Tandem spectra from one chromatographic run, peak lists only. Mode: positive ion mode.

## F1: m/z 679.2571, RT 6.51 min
strong (>30%): 337.1055 365.1346
medium (5-30%): 338.1073 366.1382 538.5179
weak (<5%): 197.7626 367.1350 391.1437 432.2625 539.5201

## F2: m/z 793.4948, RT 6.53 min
strong (>30%): 793.4883
medium (5-30%): 103.0381 104.1072 133.1052 201.1198 253.9817 307.7186 337.0777 339.9500 372.8741 411.6864 476.2791 479.2611 553.9679 602.8792 642.7796 789.5468 791.5077

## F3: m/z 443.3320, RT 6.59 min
strong (>30%): 443.3355
medium (5-30%): 128.0464 256.2248 289.1587 317.2018 333.0988 343.7345 366.9101
weak (<5%): 80.9486 100.1044 105.0693 243.1014 259.0328 297.1166 331.9134 343.0439 387.2450 397.2008

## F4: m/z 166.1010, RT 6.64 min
strong (>30%): 124.0860
medium (5-30%): 84.9624 119.9537 125.0699 125.0880 125.9853 147.0933
weak (<5%): 102.9692

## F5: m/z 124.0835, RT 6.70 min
strong (>30%): 83.0592 99.9480 115.9606 116.9699

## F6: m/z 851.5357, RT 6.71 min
strong (>30%): 851.5338
medium (5-30%): 162.9951 209.0768 234.9947 306.9789 338.1035 343.2034 347.9378 399.8748 408.9150 475.2483 475.9531 596.8804 611.9615 650.3002 743.6124 806.5214 831.6174

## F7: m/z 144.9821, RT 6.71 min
strong (>30%): 121.9662 144.9810
medium (5-30%): 85.0394 104.0439 130.0392 131.9601
weak (<5%): 103.9551 116.0493 123.9614 127.0374 133.9732 134.0124

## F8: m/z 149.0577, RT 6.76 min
strong (>30%): 149.0595
medium (5-30%): 105.0345
weak (<5%): 88.9537 111.0966

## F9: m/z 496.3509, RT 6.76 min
strong (>30%): 104.1078 184.0737
medium (5-30%): 105.1046 125.0017 126.0339 166.0614 185.0747 189.1539 215.0247 229.0805 258.1181 304.2836 343.9801 364.1599 459.7331 478.3274 494.3525
weak (<5%): 140.0705

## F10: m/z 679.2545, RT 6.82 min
strong (>30%): 337.1043 365.1370
medium (5-30%): 338.1054 366.1419
weak (<5%): 677.3962

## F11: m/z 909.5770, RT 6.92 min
strong (>30%): 909.5750
medium (5-30%): 104.1069 136.0752 168.0690 198.9673 203.1280 283.9422 315.2968 331.2163 436.9130 522.2952 606.3318 649.7750 689.4213 820.3389 863.5685 864.5939 870.3527

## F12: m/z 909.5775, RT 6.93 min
strong (>30%): 909.5776
medium (5-30%): 87.0447 145.0869 189.1288 261.1730 275.1609 283.2891 323.9603 331.2165 338.0979 404.1047 544.9640 563.3420 604.3832 828.1358 863.5538 905.6191 906.6390

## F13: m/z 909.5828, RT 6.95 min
strong (>30%): 909.5804
medium (5-30%): 87.0437 157.1225 171.1259 461.0942 701.5576 805.5336 863.6140 864.5824 905.6345
weak (<5%): 144.0674 268.9262 460.9239 503.0943 640.2357 680.7876 817.4305 863.5695

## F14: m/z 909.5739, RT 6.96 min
strong (>30%): 909.5782
medium (5-30%): 87.0462 145.0914 168.0601 529.3715 688.2212 805.5284 863.5612 864.5643 906.6257
weak (<5%): 186.0778 377.3911 458.1509 555.2526 561.9557 680.6082 709.0952 905.1923

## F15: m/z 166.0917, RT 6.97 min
strong (>30%): 124.0874
medium (5-30%): 88.9566 110.0242 125.0694
weak (<5%): 84.9604 85.0734 125.0906 149.0673 162.0070

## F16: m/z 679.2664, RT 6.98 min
strong (>30%): 337.1030 365.1357
medium (5-30%): 366.1418 367.1377 538.5176 677.3937 677.4879
weak (<5%): 338.0977 339.1107

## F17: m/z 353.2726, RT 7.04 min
strong (>30%): 85.1020 92.9812 95.0883 109.0507 125.1286 152.1007 186.0837 226.9551 230.1367 231.1478 263.1538 277.2125 294.0760 323.8855 331.3010 334.3053 339.0044 351.2121

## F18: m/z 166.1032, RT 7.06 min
strong (>30%): 124.0864 125.0713
medium (5-30%): 82.0249 83.0645 84.9618 107.0595 125.0453 125.0901 126.0750 149.0887

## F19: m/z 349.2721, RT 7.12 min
strong (>30%): 349.2684
medium (5-30%): 82.9458 100.1134 138.1178 151.0940 287.0719 301.2782 330.1902 347.3059
weak (<5%): 152.0978 163.0945 183.1133 235.2078 272.9590 281.1404 300.2712 307.1484 331.2770

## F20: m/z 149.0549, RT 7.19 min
strong (>30%): 105.0330
medium (5-30%): 123.9741 133.0439 133.0764

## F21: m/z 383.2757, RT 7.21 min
strong (>30%): 383.2740
medium (5-30%): 135.0804 174.0331 223.0366 229.0548 257.1025 283.2861 296.0692 333.7145 336.3282 338.3580 348.3073 351.1568 358.0452 381.1201 381.2891
weak (<5%): 291.1687 367.2621

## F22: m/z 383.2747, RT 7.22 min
strong (>30%): 101.0711 111.1203 135.0761 183.0624 187.1469 219.0122 227.1460 275.1091 301.2225 313.0663 342.1317 366.2873 381.1295 381.1946 381.3250
medium (5-30%): 209.0792 265.1778 381.3749

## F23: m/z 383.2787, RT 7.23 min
strong (>30%): 383.2812
medium (5-30%): 83.0877 84.0466 120.0658 152.1458 180.0179 193.0816 223.2047 239.0665 251.0860 258.9393 259.1757 275.2442 315.2013 323.3035 347.2942 381.1519 381.3252

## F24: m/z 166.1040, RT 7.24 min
strong (>30%): 124.0866
medium (5-30%): 121.0699 125.0847 147.0906 148.0855 149.0814
weak (<5%): 102.9728 107.0594 126.9664 149.1322

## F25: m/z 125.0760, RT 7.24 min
strong (>30%): 80.0498 83.0516 84.9599 85.0757 107.0595 108.0389 116.9705 122.9644

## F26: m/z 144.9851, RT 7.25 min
strong (>30%): 121.9661
medium (5-30%): 123.9655 131.9597 144.9816
weak (<5%): 87.0222 121.9293

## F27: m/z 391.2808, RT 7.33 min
strong (>30%): 391.2843
medium (5-30%): 80.9502 280.0597 289.2197 314.1594 389.1968 389.2525
weak (<5%): 133.0856 181.1178 184.0729 191.0955 255.0435 261.1144 342.0786 345.2160 346.2231 365.8050 373.2323

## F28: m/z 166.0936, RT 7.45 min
strong (>30%): 124.0868 166.0960
medium (5-30%): 123.0503 125.0749 148.0906 149.0828
weak (<5%): 84.0441 84.9604 121.0739 124.0626 131.0534

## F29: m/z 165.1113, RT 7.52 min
strong (>30%): 124.0862 148.0868
medium (5-30%): 106.0384 119.9719 120.0069 123.0900 124.0517 125.0404 165.1131

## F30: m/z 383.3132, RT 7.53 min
strong (>30%): 86.0604 116.0656 127.0609 199.0879 201.1589 251.1238 263.1154 268.3012 292.8691 320.9018 324.3372 338.3778 339.1681 341.0702 341.1552 367.3326 381.1967 381.2505

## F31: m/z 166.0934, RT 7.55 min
strong (>30%): 124.0863
medium (5-30%): 85.0387 108.0424 125.0685 125.0912 148.0885 149.0728 150.0627
weak (<5%): 107.0908 109.0763 120.0860 126.1061 147.0908 149.0531

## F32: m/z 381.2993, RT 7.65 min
strong (>30%): 83.0869 117.9584 122.0952 123.1152 162.1017 167.0365 189.0009 191.0110 260.2121 268.0850 311.1494 338.3416 339.1868 340.1783 357.1888 359.1811 379.1339 379.1736

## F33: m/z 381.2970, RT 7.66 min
strong (>30%): 381.2956
medium (5-30%): 109.1024 174.0858 379.1525 379.2360
weak (<5%): 85.1026 88.0782 123.0360 128.1484 137.1322 145.0932 195.1156 235.0971 319.1993 322.1210 338.3437 358.2076 361.1817

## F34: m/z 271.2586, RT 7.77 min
strong (>30%): 101.0663 230.1396
medium (5-30%): 103.0766 172.0773 183.0626 193.9732 202.1079 213.0787 231.1210 248.9079 252.2395 254.2367 262.0899

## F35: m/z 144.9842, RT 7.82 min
strong (>30%): 121.9656
medium (5-30%): 131.9602 144.9808
weak (<5%): 123.9623

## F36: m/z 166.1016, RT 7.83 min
strong (>30%): 124.0862
medium (5-30%): 107.0643 108.0060 123.0925 125.0155 125.0737 125.0837 126.0799 127.0485 148.0551 148.0832 149.0666 151.0134
weak (<5%): 83.0594 124.0387 127.0404 150.0639

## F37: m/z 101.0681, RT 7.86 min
strong (>30%): 101.0709
medium (5-30%): 83.0832 99.0045

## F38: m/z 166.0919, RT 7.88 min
strong (>30%): 124.0865
medium (5-30%): 124.0619 125.0805 149.0922 151.0012
weak (<5%): 111.0933 120.0553 142.9740 143.9921 149.0716

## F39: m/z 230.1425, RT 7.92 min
strong (>30%): 230.1394
medium (5-30%): 90.9728 124.0926 134.0716 146.0749 148.0839 149.0851 165.9473 171.0918 172.0899 189.1153 190.1069 191.1207 191.1434 201.1444 214.0749 217.0045

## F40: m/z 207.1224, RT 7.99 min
strong (>30%): 207.1216
medium (5-30%): 84.0831 124.0859 125.0858 148.0857 150.0638 160.0875 164.0835 165.0605 165.0867 165.1101 166.0978 188.1186 197.0098

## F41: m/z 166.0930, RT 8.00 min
strong (>30%): 124.0862
medium (5-30%): 84.0452 107.0626 123.0943 125.0699 148.0854
weak (<5%): 120.0782 123.0732 125.0874 125.1085

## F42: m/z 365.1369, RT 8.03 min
strong (>30%): 365.1362
weak (<5%): 87.0415 95.9626 123.0445 149.1309 151.0070 180.1506 184.2099 188.9260 219.1003 243.1094 305.1289 318.9676 349.1275 360.8676 363.2278 363.3692

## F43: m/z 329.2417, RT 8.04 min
strong (>30%): 149.0610
medium (5-30%): 81.0676 96.0896 98.0680 105.0301 124.0880 135.0322 150.0633 163.0861 187.1064 197.0786 200.8969 205.1701 207.1270 237.1483 269.1422 304.2986 329.2401

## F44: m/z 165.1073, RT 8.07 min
strong (>30%): 124.0871 125.0735 165.1097
medium (5-30%): 83.0626 84.0807 105.0224 107.0606 116.9499 120.0746 124.0636 132.9900 147.0900 148.0862 149.0711 149.0880

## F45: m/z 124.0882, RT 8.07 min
strong (>30%): 124.0872
weak (<5%): 83.0582 97.0629 115.9654 116.9633 122.0942

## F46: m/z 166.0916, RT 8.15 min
strong (>30%): 124.0867
medium (5-30%): 125.0877 148.0874
weak (<5%): 81.0448 84.0280 122.0938 126.0732 149.0694 150.0681

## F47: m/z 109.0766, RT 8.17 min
strong (>30%): 109.0768
medium (5-30%): 98.9501

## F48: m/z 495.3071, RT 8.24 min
strong (>30%): 184.0742 495.3009
medium (5-30%): 90.9762 135.0458 148.0085 232.1493 243.1206 284.8162 295.1251 295.6898 337.0977 338.1131 354.0314 354.3359 363.0063 397.1424 493.2227 493.3412

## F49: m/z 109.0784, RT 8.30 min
strong (>30%): 109.0754
medium (5-30%): 90.9008 93.0483 98.0091 101.0101

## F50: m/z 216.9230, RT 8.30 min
strong (>30%): 80.9468 90.9750 139.1101 148.9292 175.0977 177.1125 178.0776
medium (5-30%): 82.9472 136.0850 174.9562 215.0739

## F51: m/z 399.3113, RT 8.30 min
strong (>30%): 399.3101
medium (5-30%): 117.9592 133.0914 179.0960 234.0529 259.0972 263.9609 279.1237 283.2303 285.8216 310.8377 337.1008 377.9259 387.0141 389.4753 397.3206
weak (<5%): 115.9627 333.8114

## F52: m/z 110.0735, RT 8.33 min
strong (>30%): 110.0714
medium (5-30%): 82.0610 88.0057 97.0119 98.0147 100.9473 106.0155
weak (<5%): 101.0108

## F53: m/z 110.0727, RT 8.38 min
strong (>30%): 110.0722
medium (5-30%): 83.0598 88.0058 94.0007 100.0104 106.0164
weak (<5%): 92.0480 107.0599 108.0620

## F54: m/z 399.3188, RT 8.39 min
strong (>30%): 80.9536 115.9684 147.0155 148.0096 175.1556 206.0834 221.1183 224.1340 226.9526 258.9966 261.8709 325.2150 339.1734 358.0927 367.9904 377.0080 378.0126 397.2965

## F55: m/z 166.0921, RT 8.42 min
strong (>30%): 124.0881
medium (5-30%): 84.0469 125.0757 148.0860
weak (<5%): 82.0262 107.0619 108.0652 139.0956 149.0711

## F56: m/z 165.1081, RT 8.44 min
strong (>30%): 124.0876
medium (5-30%): 83.0620 84.0469 124.0609 125.0836 126.0836 148.0889 149.0851
weak (<5%): 107.0580 109.0740 120.0842 122.0639 123.0905 137.0729 149.1049

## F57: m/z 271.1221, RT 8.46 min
strong (>30%): 135.0036 148.0883 230.1380
medium (5-30%): 83.0619 85.1045 115.0752 149.0827 149.1109 156.0672 159.0931 172.0890 184.8935 187.0365 189.1100 201.8649 210.0555 231.1534 241.1418

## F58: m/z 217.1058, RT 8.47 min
strong (>30%): 217.1057
medium (5-30%): 83.0622 90.9811 134.0724 135.9246 136.0498 158.1550 174.0636 189.1103
weak (<5%): 215.0877

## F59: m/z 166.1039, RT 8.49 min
strong (>30%): 124.0869
medium (5-30%): 84.0439 125.0688 125.0866 148.0866
weak (<5%): 83.0616 107.0608 126.0794 149.0884

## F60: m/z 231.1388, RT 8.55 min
strong (>30%): 148.0865 149.0813 184.8877 231.1406
medium (5-30%): 85.0866 90.9782 126.0674 128.1080 136.1042 147.0148 147.0686 150.1190 154.0683 164.0264 190.8990 191.0962 192.1501 215.0977

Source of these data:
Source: Homo sapiens
Mass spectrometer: impact
Study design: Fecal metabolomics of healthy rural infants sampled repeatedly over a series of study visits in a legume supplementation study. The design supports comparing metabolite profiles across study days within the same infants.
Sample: time: day 24; extract: ethanol-water (9:1); clinical group: healthy; method: C18 reverse phase, ESI positive, Maxis Impact HD; material: feces
Data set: Malawi Legume Study
